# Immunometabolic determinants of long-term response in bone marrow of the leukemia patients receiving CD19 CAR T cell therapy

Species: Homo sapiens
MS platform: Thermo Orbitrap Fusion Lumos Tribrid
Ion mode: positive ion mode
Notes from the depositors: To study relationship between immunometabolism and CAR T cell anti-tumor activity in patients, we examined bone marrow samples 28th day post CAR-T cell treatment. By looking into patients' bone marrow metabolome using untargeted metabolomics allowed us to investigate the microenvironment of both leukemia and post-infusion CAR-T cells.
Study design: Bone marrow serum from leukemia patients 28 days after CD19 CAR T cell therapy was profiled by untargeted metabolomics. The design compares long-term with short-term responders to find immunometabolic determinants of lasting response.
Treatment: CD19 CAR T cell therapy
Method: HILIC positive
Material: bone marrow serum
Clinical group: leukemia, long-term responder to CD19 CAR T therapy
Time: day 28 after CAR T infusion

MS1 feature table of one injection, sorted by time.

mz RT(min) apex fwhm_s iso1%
378.1460 6.23 2.1e5 10 22
452.0735 6.23 1.7e5 2 -
74.0600 6.25 3.3e5 47 -
383.3308 6.25 2.4e5 4 32
630.4210 6.25 1.6e5 4 38
124.0869 6.26 8.7e5 8 -
125.1073 6.26 8.2e5 13 -
111.0553 6.26 4.3e5 4 -
88.0757 6.26 3.6e5 22 -
156.9840 6.26 2.9e5 13 -
533.2546 6.26 2.5e5 28 -
152.0473 6.26 2.1e5 23 -
253.1046 6.26 1.8e5 22 24
445.1775 6.26 1.6e5 24 -
106.0862 6.27 9.2e5 6 -
97.0760 6.27 2.7e5 13 -
113.0458 6.27 1.7e5 14 -
267.1339 6.28 4.1e5 3 19
101.0709 6.28 3.7e5 19 -
134.1175 6.28 3.6e5 3 -
100.1121 6.28 2.5e5 8 -
83.0604 6.29 8.0e5 8 -
299.1393 6.29 5.4e5 11 21
99.0665 6.29 2.0e5 4 -
88.0505 6.30 2.8e5 5 -
112.0505 6.30 2.3e5 3 -
118.0863 6.31 1.4e6 5 -
245.0997 6.31 5.3e5 4 -
223.1178 6.31 4.2e5 5 -
490.2804 6.31 1.7e5 25 -
105.0658 6.32 4.2e5 3 -
149.0961 6.32 3.4e5 27 -
124.0869 6.33 7.9e5 5 8
126.1364 6.33 6.2e5 6 -
239.1490 6.33 3.1e5 47 -
335.2793 6.33 1.8e5 29 21
130.0975 6.33 1.7e5 10 -
245.0769 6.35 1.5e6 3 9
209.0557 6.35 5.9e5 4 -
412.2847 6.35 4.7e5 5 34
547.3046 6.35 4.2e5 6 31
283.0327 6.35 2.2e5 3 -
116.0818 6.35 2.1e5 15 -
380.2559 6.36 8.4e5 3 20
466.3160 6.36 3.6e5 8 29
264.2686 6.36 3.3e5 3 -
537.3198 6.36 2.7e5 2 25
291.2532 6.36 2.6e5 28 -
155.0451 6.36 2.5e5 3 -
488.2980 6.36 2.4e5 5 30
289.0408 6.36 2.4e5 3 -
483.3426 6.36 1.9e5 5 28
402.2351 6.36 1.8e5 4 -
103.0866 6.37 1.5e6 3 -
115.0866 6.37 9.6e5 4 5
105.0658 6.37 5.4e5 6 -
97.0760 6.37 3.7e5 12 -
211.1441 6.37 3.6e5 14 -
358.2071 6.37 2.2e5 5 -
266.1387 6.37 2.2e5 25 -
225.1599 6.37 1.9e5 19 -
369.1519 6.37 1.6e5 5 -
362.0888 6.38 6.7e5 5 15
87.0553 6.38 2.8e5 17 -
245.9827 6.38 2.8e5 5 -
308.2797 6.38 2.3e5 25 -
382.2716 6.38 1.6e5 3 -
454.2927 6.39 6.4e5 3 31
88.0757 6.39 4.6e5 11 -
399.2507 6.39 4.5e5 44 -
207.1240 6.39 4.1e5 12 -
377.1664 6.39 3.2e5 29 -
449.3373 6.39 2.9e5 3 26
165.1134 6.39 2.2e5 14 -
274.1650 6.39 1.9e5 4 -
204.0866 6.39 1.9e5 8 -
226.1803 6.39 1.6e5 24 -
160.0968 6.40 1.1e6 4 8
83.0604 6.40 8.9e5 13 -
89.0709 6.40 7.8e5 8 -
197.1284 6.40 3.8e5 17 13
314.1811 6.40 2.2e5 4 -
220.1333 6.40 1.6e5 23 -
125.1073 6.41 9.3e5 10 -
124.0869 6.41 8.3e5 5 -
246.1086 6.41 6.5e5 3 -
206.1400 6.41 5.9e5 11 11
244.0792 6.41 5.4e5 8 9
144.0656 6.41 1.9e5 9 -
80.9478 6.41 1.9e5 16 -
202.1802 6.41 1.7e5 24 -
430.2951 6.42 3.6e5 8 -
378.2402 6.42 3.6e5 3 -
444.3795 6.42 2.6e5 18 -
89.0345 6.43 1.1e6 5 -
352.3058 6.43 1.7e5 25 -
132.1019 6.44 6.5e5 4 -
191.0849 6.45 7.6e5 5 6
126.1364 6.45 6.1e5 5 -
474.3422 6.45 4.1e5 4 25
